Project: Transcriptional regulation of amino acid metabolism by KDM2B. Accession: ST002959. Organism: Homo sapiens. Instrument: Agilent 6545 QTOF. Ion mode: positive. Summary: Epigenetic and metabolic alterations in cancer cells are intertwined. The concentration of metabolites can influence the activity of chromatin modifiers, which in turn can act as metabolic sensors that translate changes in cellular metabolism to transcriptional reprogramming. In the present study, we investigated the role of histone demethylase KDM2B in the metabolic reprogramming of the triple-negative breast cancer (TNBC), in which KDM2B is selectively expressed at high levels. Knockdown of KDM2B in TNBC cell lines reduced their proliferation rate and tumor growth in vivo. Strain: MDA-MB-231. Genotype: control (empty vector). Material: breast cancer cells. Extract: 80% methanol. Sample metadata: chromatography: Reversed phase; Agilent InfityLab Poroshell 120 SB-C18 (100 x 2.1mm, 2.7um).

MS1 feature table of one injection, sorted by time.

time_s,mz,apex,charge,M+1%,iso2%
827,534.3438,1.6e5,3,96,-
828,792.4985,1.5e6,2,88,-
828,231.1586,3.3e5,-,-,-
828,245.1737,2.8e5,-,-,-
828,318.2995,2.6e5,-,-,-
828,342.1900,1.8e5,-,-,-
828,248.1850,1.8e5,-,-,-
828,387.1221,1.6e5,-,-,-
828,292.1536,1.6e5,-,-,-
829,246.1478,1.3e6,1,19,-
829,317.1954,1.0e6,-,-,-
829,312.2157,8.6e5,1,16,-
829,272.2578,7.6e5,1,16,-
829,201.1271,5.9e5,1,15,-
829,340.2473,4.2e5,-,-,-
829,362.2529,4.1e5,1,20,-
829,331.2100,2.4e5,-,-,-
829,239.1273,1.7e5,-,-,-
830,785.4888,1.5e6,2,85,-
830,523.9961,7.4e5,3,90,-
830,233.1742,1.8e5,-,-,-
830,139.1114,1.6e5,-,-,-
831,209.1530,3.5e5,1,14,-
833,214.2524,1.4e6,1,14,-
833,193.1218,3.7e5,-,-,-
833,249.1478,3.3e5,-,-,-
834,254.1746,1.3e6,-,-,-
834,288.2886,7.2e5,-,-,-
834,225.0906,6.2e5,-,-,-
834,107.0493,4.5e5,-,-,-
834,352.0810,3.4e5,1,20,-
834,537.2193,3.2e5,1,28,-
834,443.1113,2.0e5,1,25,-
834,520.1920,2.0e5,1,30,-
834,205.1220,2.0e5,-,-,-
835,282.1691,4.2e5,-,-,-
836,287.2688,2.9e5,-,-,-
836,243.1951,5.1e5,-,-,-
836,229.1790,3.5e5,-,-,-
836,478.2074,2.2e5,1,36,-
836,246.2056,1.9e5,-,-,-
837,201.1271,4.0e5,-,-,-
838,260.1846,5.6e5,1,12,-
838,197.1533,3.5e5,-,-,-
838,227.2000,2.6e5,-,-,-
838,151.1478,2.2e5,-,-,-
838,267.2679,1.9e5,-,-,-
838,398.8775,1.8e5,-,-,-
839,284.1848,5.2e5,-,-,-
839,235.1324,4.3e5,-,-,-
839,161.0595,1.6e5,-,-,-
839,338.1593,2.8e5,1,22,-
840,114.0550,2.4e5,-,-,-
840,289.2368,2.1e5,-,-,-
840,347.2694,2.0e5,-,-,-
840,215.1636,1.8e5,-,-,-
841,200.2366,1.5e6,1,12,-
841,285.2891,8.4e5,1,17,-
841,288.2526,3.1e5,-,-,-
841,298.2730,2.2e5,-,-,-
842,277.2007,9.2e5,1,16,-
842,322.2584,4.1e5,1,18,-
842,302.2313,3.8e5,1,15,-
842,280.1878,3.0e5,-,-,-
842,318.2270,2.7e5,1,22,-
843,316.2472,1.7e5,-,-,-
844,186.2212,5.5e5,-,-,-
844,153.0905,1.6e5,-,-,-
846,301.2842,6.6e5,-,-,-
846,360.1793,6.4e5,1,23,-
847,315.1216,9.7e5,1,21,-
848,267.2677,2.0e5,-,-,-
848,245.1738,8.6e5,-,-,-
848,259.1894,7.5e5,-,-,-
848,357.3099,2.7e5,-,-,-
848,267.1559,2.6e5,-,-,-
849,273.2052,1.6e6,-,-,-
849,294.2059,1.0e6,1,20,-
849,221.1164,8.3e5,1,14,-
849,270.3149,7.4e5,-,-,-
849,277.1789,5.7e5,1,17,-
849,129.1272,4.6e5,-,-,-
849,322.2367,3.4e5,1,19,-
849,253.1793,2.9e5,-,-,-
849,227.1636,2.1e5,-,-,-
850,346.3092,3.9e5,1,28,-
850,471.1912,1.6e5,-,-,-
851,426.1324,1.1e6,1,30,5
851,256.2628,2.6e5,-,-,-
851,114.0914,2.4e5,-,-,-
851,302.2313,2.4e5,-,-,-
851,333.2161,2.0e5,-,-,-
851,203.1424,1.9e5,-,-,-
852,265.1792,8.2e5,1,17,-
852,191.1424,3.6e5,-,-,-
853,533.3257,5.6e5,1,34,-
853,209.1531,5.5e5,-,-,-
853,288.1946,2.2e5,-,-,-
853,226.1796,1.6e6,-,-,-
853,251.1273,1.2e6,-,-,-
